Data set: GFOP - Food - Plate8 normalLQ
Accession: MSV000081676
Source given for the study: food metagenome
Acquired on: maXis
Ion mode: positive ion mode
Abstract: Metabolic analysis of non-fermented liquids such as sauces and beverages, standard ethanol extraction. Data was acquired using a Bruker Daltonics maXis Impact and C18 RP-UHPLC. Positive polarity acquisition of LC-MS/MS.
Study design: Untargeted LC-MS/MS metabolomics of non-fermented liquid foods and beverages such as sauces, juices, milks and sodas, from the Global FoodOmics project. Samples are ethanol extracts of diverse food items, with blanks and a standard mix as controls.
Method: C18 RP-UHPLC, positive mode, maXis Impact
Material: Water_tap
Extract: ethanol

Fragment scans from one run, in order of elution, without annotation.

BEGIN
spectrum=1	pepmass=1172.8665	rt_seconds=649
| Peak m/z | Intensity |
| ----- | ----- |
| 89.059 | 355 |
| 97.102 | 226 |
| 109.103 | 260 |
| 133.087 | 846 |
| 175.147 | 247 |
| 177.112 | 277 |
| 195.123 | 424 |
| 239.147 | 578 |
| 245.227 | 999 |
| 263.238 | 1242 |
| 264.240 | 280 |
| 281.246 | 222 |
| 283.178 | 230 |
| 307.263 | 9999 |
| 308.265 | 2248 |
| 309.276 | 812 |
| 319.217 | 229 |
| 325.273 | 392 |
| 333.277 | 235 |
| 341.232 | 305 |
| 351.287 | 288 |
| 363.242 | 297 |
| 963.631 | 209 |
| 1095.703 | 501 |
| 1096.701 | 283 |
| 1139.722 | 296 |
| 1170.842 | 283 |
| 1172.857 | 3530 |
END

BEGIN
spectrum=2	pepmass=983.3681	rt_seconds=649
| Peak m/z | Intensity |
| ----- | ----- |
| 89.061 | 352 |
| 123.116 | 141 |
| 125.096 | 165 |
| 133.086 | 1060 |
| 135.117 | 163 |
| 137.133 | 260 |
| 151.148 | 192 |
| 165.128 | 144 |
| 177.114 | 391 |
| 195.122 | 255 |
| 239.150 | 400 |
| 245.225 | 368 |
| 263.237 | 811 |
| 264.243 | 157 |
| 283.175 | 301 |
| 289.252 | 276 |
| 307.263 | 9999 |
| 308.265 | 2258 |
| 309.280 | 556 |
| 310.277 | 157 |
| 328.224 | 142 |
| 789.449 | 193 |
| 980.344 | 180 |
| 980.710 | 1694 |
| 981.010 | 233 |
| 981.212 | 2059 |
| 981.353 | 334 |
| 981.716 | 1199 |
END

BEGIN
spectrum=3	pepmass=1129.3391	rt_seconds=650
| Peak m/z | Intensity |
| ----- | ----- |
| 89.062 | 359 |
| 109.099 | 200 |
| 133.086 | 734 |
| 147.117 | 211 |
| 151.096 | 206 |
| 166.092 | 192 |
| 177.112 | 569 |
| 188.105 | 255 |
| 221.138 | 208 |
| 239.147 | 348 |
| 245.225 | 814 |
| 246.231 | 235 |
| 263.237 | 1296 |
| 264.239 | 273 |
| 289.254 | 260 |
| 305.252 | 181 |
| 307.264 | 9999 |
| 308.266 | 2024 |
| 309.277 | 590 |
| 311.296 | 245 |
| 351.290 | 345 |
| 702.444 | 191 |
| 1073.403 | 176 |
| 1097.631 | 244 |
| 1098.639 | 227 |
| 1126.810 | 254 |
| 1127.439 | 172 |
| 1129.335 | 2207 |
END

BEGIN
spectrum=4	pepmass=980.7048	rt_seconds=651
| Peak m/z | Intensity |
| ----- | ----- |
| 89.061 | 496 |
| 95.086 | 280 |
| 109.099 | 199 |
| 133.086 | 997 |
| 137.134 | 183 |
| 144.079 | 176 |
| 147.117 | 267 |
| 165.128 | 178 |
| 166.089 | 239 |
| 177.111 | 334 |
| 195.123 | 420 |
| 239.148 | 490 |
| 245.227 | 829 |
| 263.238 | 968 |
| 264.242 | 219 |
| 283.173 | 386 |
| 284.200 | 209 |
| 306.210 | 179 |
| 307.263 | 9999 |
| 308.266 | 2032 |
| 309.276 | 1009 |
| 745.419 | 374 |
| 789.446 | 154 |
| 976.684 | 488 |
| 977.021 | 217 |
| 977.350 | 311 |
| 977.687 | 204 |
| 980.711 | 1601 |
END

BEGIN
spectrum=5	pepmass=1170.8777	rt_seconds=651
| Peak m/z | Intensity |
| ----- | ----- |
| 89.060 | 390 |
| 97.102 | 173 |
| 121.102 | 172 |
| 133.085 | 762 |
| 177.114 | 260 |
| 195.123 | 552 |
| 239.149 | 465 |
| 245.227 | 1053 |
| 246.227 | 174 |
| 263.237 | 1669 |
| 264.239 | 312 |
| 281.248 | 228 |
| 283.178 | 224 |
| 289.253 | 255 |
| 307.263 | 9999 |
| 308.267 | 2092 |
| 309.277 | 671 |
| 325.277 | 230 |
| 327.198 | 199 |
| 351.289 | 298 |
| 363.243 | 195 |
| 875.560 | 174 |
| 919.587 | 239 |
| 963.617 | 271 |
| 1095.706 | 466 |
| 1096.698 | 251 |
| 1139.730 | 214 |
| 1167.347 | 232 |
END

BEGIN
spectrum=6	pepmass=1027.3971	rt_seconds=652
| Peak m/z | Intensity |
| ----- | ----- |
| 89.059 | 295 |
| 95.087 | 197 |
| 109.102 | 251 |
| 123.116 | 202 |
| 133.085 | 1159 |
| 151.149 | 201 |
| 177.111 | 282 |
| 195.123 | 342 |
| 239.149 | 278 |
| 245.226 | 538 |
| 263.236 | 889 |
| 264.238 | 231 |
| 283.173 | 239 |
| 283.257 | 189 |
| 289.258 | 200 |
| 305.250 | 203 |
| 307.263 | 9999 |
| 308.266 | 2151 |
| 309.280 | 1028 |
| 310.283 | 249 |
| 311.296 | 440 |
| 325.273 | 245 |
| 351.291 | 272 |
| 976.002 | 189 |
| 1024.716 | 428 |
| 1025.041 | 201 |
| 1025.237 | 714 |
| 1025.745 | 1003 |
END

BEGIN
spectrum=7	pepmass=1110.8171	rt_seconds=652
| Peak m/z | Intensity |
| ----- | ----- |
| 89.060 | 399 |
| 133.088 | 1218 |
| 144.078 | 349 |
| 166.090 | 435 |
| 177.113 | 814 |
| 221.140 | 328 |
| 239.146 | 277 |
| 245.227 | 817 |
| 246.230 | 277 |
| 263.236 | 1373 |
| 281.246 | 280 |
| 289.254 | 324 |
| 307.263 | 9999 |
| 308.266 | 2345 |
| 309.277 | 721 |
| 351.287 | 532 |
| 680.431 | 485 |
| 1053.599 | 666 |
| 1054.610 | 409 |
| 1106.817 | 861 |
| 1107.321 | 2817 |
| 1107.817 | 2492 |
| 1108.082 | 324 |
| 1108.322 | 1161 |
| 1108.422 | 455 |
| 1108.763 | 410 |
| 1108.825 | 488 |
| 1110.817 | 544 |
END

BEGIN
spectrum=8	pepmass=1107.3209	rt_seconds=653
| Peak m/z | Intensity |
| ----- | ----- |
| 89.061 | 576 |
| 133.086 | 1107 |
| 135.117 | 305 |
| 144.078 | 292 |
| 166.090 | 327 |
| 175.149 | 399 |
| 177.113 | 788 |
| 188.103 | 528 |
| 221.135 | 301 |
| 239.148 | 422 |
| 245.227 | 1337 |
| 263.236 | 1794 |
| 281.248 | 260 |
| 307.263 | 9999 |
| 308.266 | 2602 |
| 309.274 | 456 |
| 351.289 | 304 |
| 680.424 | 276 |
| 680.931 | 344 |
| 963.613 | 337 |
| 964.627 | 253 |
| 1049.046 | 247 |
| 1053.600 | 579 |
| 1054.606 | 299 |
| 1104.290 | 484 |
| 1104.789 | 294 |
| 1105.798 | 287 |
| 1107.319 | 2829 |
END

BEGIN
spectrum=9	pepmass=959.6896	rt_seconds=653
| Peak m/z | Intensity |
| ----- | ----- |
| 89.061 | 474 |
| 133.086 | 866 |
| 144.080 | 256 |
| 165.092 | 676 |
| 177.113 | 426 |
| 179.107 | 434 |
| 239.146 | 286 |
| 245.227 | 817 |
| 263.237 | 1036 |
| 264.242 | 237 |
| 307.263 | 9999 |
| 308.268 | 2112 |
| 309.275 | 699 |
| 443.391 | 757 |
| 444.391 | 273 |
| 516.441 | 1431 |
| 517.442 | 649 |
| 528.438 | 504 |
| 701.388 | 523 |
| 745.427 | 290 |
| 890.585 | 249 |
| 955.669 | 311 |
| 956.007 | 435 |
| 956.337 | 423 |
| 956.674 | 367 |
| 956.806 | 253 |
| 956.995 | 252 |
| 959.701 | 1835 |
END

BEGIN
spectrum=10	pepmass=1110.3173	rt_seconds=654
| Peak m/z | Intensity |
| ----- | ----- |
| 89.062 | 229 |
| 133.086 | 1097 |
| 166.088 | 240 |
| 177.113 | 609 |
| 188.108 | 257 |
| 210.116 | 293 |
| 245.224 | 568 |
| 263.236 | 1371 |
| 264.239 | 283 |
| 283.174 | 328 |
| 307.264 | 9999 |
| 308.266 | 2120 |
| 309.278 | 625 |
| 333.280 | 268 |
| 351.291 | 252 |
| 680.435 | 287 |
| 680.943 | 405 |
| 1053.604 | 639 |
| 1054.617 | 329 |
| 1106.814 | 2066 |
| 1107.321 | 2968 |
| 1107.824 | 2240 |
| 1108.090 | 691 |
| 1108.325 | 931 |
| 1108.425 | 454 |
| 1108.769 | 374 |
| 1108.814 | 485 |
| 1110.311 | 352 |
END

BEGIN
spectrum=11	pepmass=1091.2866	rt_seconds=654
| Peak m/z | Intensity |
| ----- | ----- |
| 89.061 | 524 |
| 133.085 | 1100 |
| 144.079 | 270 |
| 149.131 | 257 |
| 166.090 | 288 |
| 177.111 | 633 |
| 188.100 | 258 |
| 195.122 | 352 |
| 245.225 | 685 |
| 263.236 | 1103 |
| 264.239 | 300 |
| 281.250 | 245 |
| 283.175 | 264 |
| 307.263 | 9999 |
| 308.266 | 2136 |
| 309.279 | 528 |
| 333.280 | 265 |
| 351.291 | 349 |
| 1009.571 | 378 |
| 1035.378 | 282 |
| 1087.410 | 250 |
| 1087.750 | 594 |
| 1088.076 | 697 |
| 1088.413 | 621 |
| 1088.763 | 358 |
| 1089.100 | 286 |
| 1089.293 | 274 |
| 1091.277 | 2153 |
END

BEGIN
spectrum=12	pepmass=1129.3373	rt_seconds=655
| Peak m/z | Intensity |
| ----- | ----- |
| 89.060 | 467 |
| 95.085 | 213 |
| 109.102 | 189 |
| 133.085 | 1027 |
| 144.079 | 221 |
| 149.134 | 197 |
| 163.150 | 219 |
| 166.091 | 283 |
| 177.112 | 623 |
| 195.123 | 258 |
| 239.146 | 203 |
| 245.227 | 717 |
| 263.238 | 1588 |
| 264.240 | 245 |
| 281.248 | 255 |
| 289.255 | 215 |
| 307.263 | 9999 |
| 308.266 | 2101 |
| 309.276 | 644 |
| 311.296 | 225 |
| 351.290 | 305 |
| 963.631 | 195 |
| 1097.625 | 291 |
| 1125.789 | 273 |
| 1126.293 | 284 |
| 1126.789 | 199 |
| 1127.792 | 266 |
| 1129.333 | 1915 |
END

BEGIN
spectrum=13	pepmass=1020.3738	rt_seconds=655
| Peak m/z | Intensity |
| ----- | ----- |
| 87.045 | 166 |
| 89.061 | 539 |
| 95.088 | 242 |
| 111.118 | 163 |
| 133.086 | 908 |
| 135.120 | 185 |
| 163.151 | 163 |
| 177.112 | 440 |
| 195.123 | 351 |
| 239.149 | 201 |
| 245.225 | 477 |
| 263.237 | 1234 |
| 283.181 | 231 |
| 283.263 | 518 |
| 306.212 | 186 |
| 307.263 | 9999 |
| 308.267 | 2223 |
| 309.278 | 690 |
| 310.282 | 260 |
| 351.290 | 201 |
| 865.638 | 152 |
| 961.336 | 218 |
| 1016.726 | 214 |
| 1017.226 | 225 |
| 1017.743 | 429 |
| 1018.253 | 260 |
| 1018.765 | 881 |
| 1020.367 | 1175 |
END

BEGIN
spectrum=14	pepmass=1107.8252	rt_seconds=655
| Peak m/z | Intensity |
| ----- | ----- |
| 89.061 | 361 |
| 133.087 | 1211 |
| 144.076 | 293 |
| 166.090 | 359 |
| 177.113 | 590 |
| 188.104 | 337 |
| 245.225 | 817 |
| 263.236 | 1349 |
| 264.238 | 255 |
| 283.176 | 294 |
| 307.263 | 9999 |
| 308.267 | 1765 |
| 309.276 | 639 |
| 351.289 | 250 |
| 385.254 | 334 |
| 680.434 | 472 |
| 680.939 | 290 |
| 963.622 | 404 |
| 1049.724 | 314 |
| 1053.608 | 435 |
| 1054.597 | 259 |
| 1103.783 | 249 |
| 1104.284 | 334 |
| 1104.791 | 433 |
| 1105.290 | 432 |
| 1105.799 | 359 |
| 1106.302 | 250 |
| 1107.821 | 1933 |
END

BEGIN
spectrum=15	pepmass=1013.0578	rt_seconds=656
| Peak m/z | Intensity |
| ----- | ----- |
| 89.059 | 305 |
| 133.086 | 891 |
| 161.134 | 217 |
| 163.146 | 224 |
| 177.113 | 339 |
| 195.121 | 352 |
| 239.148 | 315 |
| 245.228 | 460 |
| 263.237 | 1176 |
| 264.240 | 208 |
| 283.174 | 360 |
| 283.263 | 254 |
| 305.245 | 149 |
| 307.264 | 9999 |
| 308.264 | 1783 |
| 309.276 | 908 |
| 310.281 | 189 |
| 327.197 | 163 |
| 333.276 | 223 |
| 351.288 | 271 |
| 657.370 | 151 |
| 794.481 | 152 |
| 955.329 | 163 |
| 956.592 | 146 |
| 961.334 | 168 |
| 1009.689 | 320 |
| 1010.368 | 255 |
| 1010.701 | 319 |
END

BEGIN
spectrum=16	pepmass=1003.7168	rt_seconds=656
| Peak m/z | Intensity |
| ----- | ----- |
| 85.102 | 186 |
| 89.061 | 320 |
| 109.100 | 190 |
| 133.087 | 1356 |
| 147.116 | 246 |
| 177.112 | 637 |
| 195.122 | 355 |
| 239.146 | 287 |
| 245.227 | 569 |
| 263.237 | 1243 |
| 264.240 | 291 |
| 283.175 | 297 |
| 283.262 | 536 |
| 307.263 | 9999 |
| 308.267 | 1988 |
| 309.274 | 808 |
| 325.273 | 235 |
| 335.291 | 177 |
| 351.291 | 245 |
| 501.378 | 199 |
| 613.344 | 202 |
| 789.443 | 233 |
| 999.697 | 929 |
| 1000.031 | 809 |
| 1000.359 | 920 |
| 1000.697 | 573 |
| 1001.030 | 349 |
| 1001.365 | 177 |
END

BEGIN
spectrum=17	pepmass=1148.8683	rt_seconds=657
| Peak m/z | Intensity |
| ----- | ----- |
| 89.060 | 173 |
| 123.119 | 210 |
| 133.086 | 600 |
| 165.129 | 179 |
| 165.162 | 215 |
| 177.113 | 290 |
| 195.122 | 265 |
| 245.226 | 757 |
| 263.237 | 1293 |
| 264.238 | 189 |
| 281.248 | 384 |
| 289.254 | 207 |
| 307.263 | 9999 |
| 308.267 | 2246 |
| 309.273 | 617 |
| 333.275 | 167 |
| 341.229 | 287 |
| 341.735 | 162 |
| 351.291 | 324 |
| 395.318 | 175 |
| 701.483 | 197 |
| 701.990 | 280 |
| 963.628 | 198 |
| 1095.699 | 1017 |
| 1096.702 | 590 |
| 1097.705 | 282 |
| 1139.743 | 179 |
| 1145.326 | 180 |
END

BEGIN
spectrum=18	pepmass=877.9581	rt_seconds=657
| Peak m/z | Intensity |
| ----- | ----- |
| 89.060 | 465 |
| 109.103 | 501 |
| 123.117 | 420 |
| 133.086 | 1323 |
| 165.090 | 1891 |
| 165.162 | 467 |
| 175.150 | 427 |
| 177.113 | 775 |
| 195.123 | 389 |
| 239.149 | 434 |
| 245.226 | 973 |
| 263.236 | 804 |
| 264.245 | 396 |
| 283.175 | 434 |
| 306.206 | 630 |
| 307.263 | 9999 |
| 308.269 | 2345 |
| 309.274 | 486 |
| 451.355 | 832 |
| 722.437 | 677 |
| 722.946 | 611 |
| 723.450 | 413 |
| 744.950 | 415 |
| 787.521 | 393 |
| 833.474 | 601 |
| 875.562 | 460 |
| 876.070 | 532 |
| 877.954 | 4094 |
END

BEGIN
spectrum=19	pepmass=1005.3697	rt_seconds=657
| Peak m/z | Intensity |
| ----- | ----- |
| 89.061 | 484 |
| 95.087 | 237 |
| 109.101 | 190 |
| 111.116 | 202 |
| 133.085 | 905 |
| 149.131 | 209 |
| 175.098 | 249 |
| 177.111 | 406 |
| 195.121 | 259 |
| 239.148 | 428 |
| 245.225 | 620 |
| 263.238 | 1119 |
| 283.174 | 282 |
| 283.260 | 441 |
| 289.252 | 228 |
| 305.158 | 180 |
| 307.263 | 9999 |
| 308.267 | 1930 |
| 309.278 | 470 |
| 351.286 | 292 |
| 525.291 | 191 |
| 935.104 | 177 |
| 946.992 | 173 |
| 956.613 | 194 |
| 1002.731 | 539 |
| 1003.229 | 957 |
| 1003.728 | 738 |
| 1005.364 | 1360 |
END

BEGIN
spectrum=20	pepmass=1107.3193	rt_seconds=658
| Peak m/z | Intensity |
| ----- | ----- |
| 89.061 | 261 |
| 133.086 | 1123 |
| 144.079 | 306 |
| 147.120 | 204 |
| 166.092 | 292 |
| 177.113 | 516 |
| 239.150 | 222 |
| 245.227 | 693 |
| 263.236 | 1465 |
| 264.239 | 529 |
| 281.253 | 263 |
| 283.175 | 220 |
| 289.254 | 219 |
| 307.264 | 9999 |
| 308.267 | 1960 |
| 309.274 | 578 |
| 351.290 | 345 |
| 680.433 | 391 |
| 680.938 | 271 |
| 963.623 | 362 |
| 964.624 | 270 |
| 1053.596 | 574 |
| 1054.606 | 345 |
| 1103.778 | 236 |
| 1104.793 | 445 |
| 1105.294 | 309 |
| 1105.789 | 231 |
| 1107.321 | 2040 |
END

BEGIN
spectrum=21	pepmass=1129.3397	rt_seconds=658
| Peak m/z | Intensity |
| ----- | ----- |
| 89.061 | 405 |
| 133.087 | 975 |
| 144.079 | 197 |
| 177.112 | 659 |
| 188.103 | 294 |
| 189.164 | 200 |
| 193.163 | 201 |
| 195.122 | 210 |
| 239.150 | 304 |
| 245.226 | 853 |
| 263.237 | 1892 |
| 264.241 | 267 |
| 283.264 | 196 |
| 307.263 | 9999 |
| 308.267 | 2143 |
| 309.276 | 481 |
| 310.280 | 272 |
| 333.280 | 215 |
| 351.289 | 292 |
| 702.452 | 245 |
| 963.619 | 282 |
| 1097.631 | 453 |
| 1126.300 | 259 |
| 1126.807 | 254 |
| 1127.314 | 415 |
| 1127.748 | 266 |
| 1127.802 | 370 |
| 1129.332 | 2425 |
END

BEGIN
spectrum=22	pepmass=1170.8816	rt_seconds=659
| Peak m/z | Intensity |
| ----- | ----- |
| 89.060 | 201 |
| 109.102 | 191 |
| 133.085 | 972 |
| 165.165 | 177 |
| 177.113 | 586 |
| 179.142 | 174 |
| 195.122 | 497 |
| 239.149 | 669 |
| 245.227 | 992 |
| 246.228 | 179 |
| 263.237 | 1980 |
| 264.240 | 288 |
| 281.245 | 297 |
| 283.176 | 366 |
| 307.264 | 9999 |
| 308.266 | 2044 |
| 309.277 | 656 |
| 325.275 | 336 |
| 333.277 | 264 |
| 351.289 | 245 |
| 363.250 | 179 |
| 875.564 | 195 |
| 919.599 | 232 |
| 1095.699 | 352 |
| 1096.704 | 198 |
| 1166.851 | 191 |
| 1167.355 | 237 |
| 1170.868 | 393 |
END

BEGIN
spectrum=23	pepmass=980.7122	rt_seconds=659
| Peak m/z | Intensity |
| ----- | ----- |
| 89.060 | 203 |
| 109.102 | 241 |
| 123.119 | 211 |
| 133.085 | 910 |
| 147.116 | 180 |
| 177.113 | 457 |
| 195.124 | 375 |
| 239.150 | 594 |
| 245.225 | 593 |
| 263.237 | 1214 |
| 264.242 | 304 |
| 283.265 | 214 |
| 307.263 | 9999 |
| 308.267 | 2304 |
| 309.277 | 642 |
| 327.203 | 223 |
| 328.219 | 192 |
| 351.289 | 240 |
| 569.319 | 185 |
| 699.467 | 182 |
| 745.417 | 576 |
| 746.418 | 245 |
| 789.450 | 250 |
| 926.103 | 206 |
| 976.686 | 399 |
| 977.009 | 336 |
| 977.352 | 273 |
| 980.709 | 1948 |
END

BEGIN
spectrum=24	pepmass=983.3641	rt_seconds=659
| Peak m/z | Intensity |
| ----- | ----- |
| 83.088 | 185 |
| 89.061 | 548 |
| 109.101 | 303 |
| 123.119 | 207 |
| 133.086 | 1338 |
| 149.131 | 208 |
| 175.097 | 180 |
| 175.146 | 185 |
| 177.111 | 450 |
| 195.125 | 252 |
| 239.151 | 523 |
| 245.226 | 680 |
| 263.237 | 1160 |
| 264.241 | 389 |
| 283.176 | 264 |
| 305.246 | 195 |
| 307.263 | 9999 |
| 308.267 | 2062 |
| 309.276 | 751 |
| 333.277 | 197 |
| 351.289 | 280 |
| 745.414 | 174 |
| 980.357 | 438 |
| 980.707 | 2040 |
| 981.021 | 714 |
| 981.219 | 2624 |
| 981.351 | 478 |
| 981.716 | 1940 |
END

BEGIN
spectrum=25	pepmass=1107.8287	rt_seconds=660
| Peak m/z | Intensity |
| ----- | ----- |
| 89.062 | 445 |
| 109.101 | 272 |
| 133.087 | 1318 |
| 144.077 | 338 |
| 151.147 | 259 |
| 166.091 | 247 |
| 177.112 | 583 |
| 232.131 | 229 |
| 239.150 | 233 |
| 245.227 | 713 |
| 263.237 | 1393 |
| 264.238 | 313 |
| 281.250 | 315 |
| 283.175 | 301 |
| 289.252 | 262 |
| 307.263 | 9999 |
| 308.267 | 2263 |
| 309.275 | 579 |
| 351.293 | 353 |
| 363.243 | 231 |
| 680.437 | 293 |
| 963.621 | 368 |
| 1053.604 | 568 |
| 1104.288 | 227 |
| 1104.784 | 373 |
| 1105.795 | 326 |
| 1106.300 | 406 |
| 1107.820 | 1994 |
END

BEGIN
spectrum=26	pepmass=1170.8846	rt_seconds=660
| Peak m/z | Intensity |
| ----- | ----- |
| 95.086 | 282 |
| 109.101 | 325 |
| 125.134 | 241 |
| 133.087 | 1064 |
| 149.131 | 222 |
| 163.150 | 227 |
| 177.114 | 266 |
| 195.123 | 580 |
| 239.148 | 453 |
| 245.226 | 747 |
| 246.231 | 231 |
| 263.237 | 2197 |
| 264.239 | 361 |
| 281.248 | 298 |
| 283.176 | 417 |
| 289.253 | 470 |
| 307.263 | 9999 |
| 308.267 | 1904 |
| 309.273 | 440 |
| 327.199 | 232 |
| 351.290 | 322 |
| 363.247 | 227 |
| 919.594 | 259 |
| 963.625 | 285 |
| 1095.694 | 431 |
| 1096.719 | 309 |
| 1139.739 | 284 |
| 1167.357 | 288 |
END

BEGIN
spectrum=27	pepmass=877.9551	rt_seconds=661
| Peak m/z | Intensity |
| ----- | ----- |
| 89.060 | 601 |
| 95.086 | 314 |
| 133.088 | 1008 |
| 144.078 | 492 |
| 161.130 | 321 |
| 165.091 | 1268 |
| 177.114 | 612 |
| 195.123 | 705 |
| 239.149 | 430 |
| 245.226 | 934 |
| 263.236 | 1139 |
| 264.239 | 347 |
| 283.175 | 395 |
| 284.197 | 841 |
| 306.207 | 460 |
| 307.263 | 9999 |
| 308.267 | 2396 |
| 309.275 | 756 |
| 429.376 | 321 |
| 451.355 | 495 |
| 722.446 | 814 |
| 722.940 | 437 |
| 744.453 | 564 |
| 751.912 | 381 |
| 821.620 | 400 |
| 875.571 | 818 |
| 876.078 | 404 |
| 877.952 | 4289 |
END

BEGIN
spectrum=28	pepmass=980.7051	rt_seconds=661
| Peak m/z | Intensity |
| ----- | ----- |
| 89.061 | 247 |
| 109.102 | 199 |
| 121.103 | 203 |
| 133.087 | 754 |
| 149.133 | 253 |
| 151.150 | 259 |
| 161.132 | 201 |
| 163.150 | 220 |
| 177.114 | 227 |
| 195.123 | 413 |
| 239.148 | 456 |
| 245.226 | 781 |
| 263.236 | 1185 |
| 264.239 | 259 |
| 283.174 | 269 |
| 289.255 | 289 |
| 306.213 | 190 |
| 307.264 | 9999 |
| 308.266 | 1808 |
| 309.279 | 772 |
| 545.402 | 181 |
| 569.308 | 184 |
| 745.422 | 542 |
| 976.681 | 572 |
| 977.009 | 410 |
| 977.347 | 238 |
| 977.678 | 270 |
| 980.708 | 1615 |
END

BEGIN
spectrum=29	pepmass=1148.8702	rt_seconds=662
| Peak m/z | Intensity |
| ----- | ----- |
| 89.061 | 179 |
| 109.102 | 178 |
| 133.087 | 638 |
| 149.131 | 245 |
| 175.150 | 176 |
| 177.112 | 265 |
| 193.158 | 174 |
| 245.226 | 824 |
| 263.237 | 1396 |
| 264.241 | 381 |
| 281.240 | 194 |
| 289.253 | 234 |
| 307.263 | 9999 |
| 308.266 | 1953 |
| 309.275 | 532 |
| 311.290 | 216 |
| 319.220 | 164 |
| 325.275 | 159 |
| 333.280 | 168 |
| 341.233 | 160 |
| 351.291 | 280 |
| 363.249 | 219 |
| 701.479 | 308 |
| 701.982 | 296 |
| 1095.704 | 1122 |
| 1096.704 | 665 |
| 1097.715 | 260 |
| 1144.816 | 202 |
END

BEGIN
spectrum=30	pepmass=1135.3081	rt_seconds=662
| Peak m/z | Intensity |
| ----- | ----- |
| 89.062 | 277 |
| 133.085 | 1033 |
| 166.090 | 324 |
| 177.111 | 485 |
| 188.105 | 320 |
| 195.123 | 259 |
| 245.228 | 801 |
| 263.236 | 1087 |
| 264.243 | 274 |
| 283.176 | 293 |
| 307.264 | 9999 |
| 308.266 | 2361 |
| 309.276 | 502 |
| 319.217 | 293 |
| 702.445 | 292 |
| 702.947 | 365 |
| 1095.698 | 506 |
| 1096.707 | 256 |
| 1097.643 | 499 |
| 1098.633 | 389 |
| 1131.781 | 398 |
| 1132.104 | 273 |
| 1132.436 | 303 |
| 1132.779 | 519 |
| 1132.825 | 485 |
| 1133.331 | 345 |
| 1133.808 | 281 |
| 1135.305 | 3808 |
END
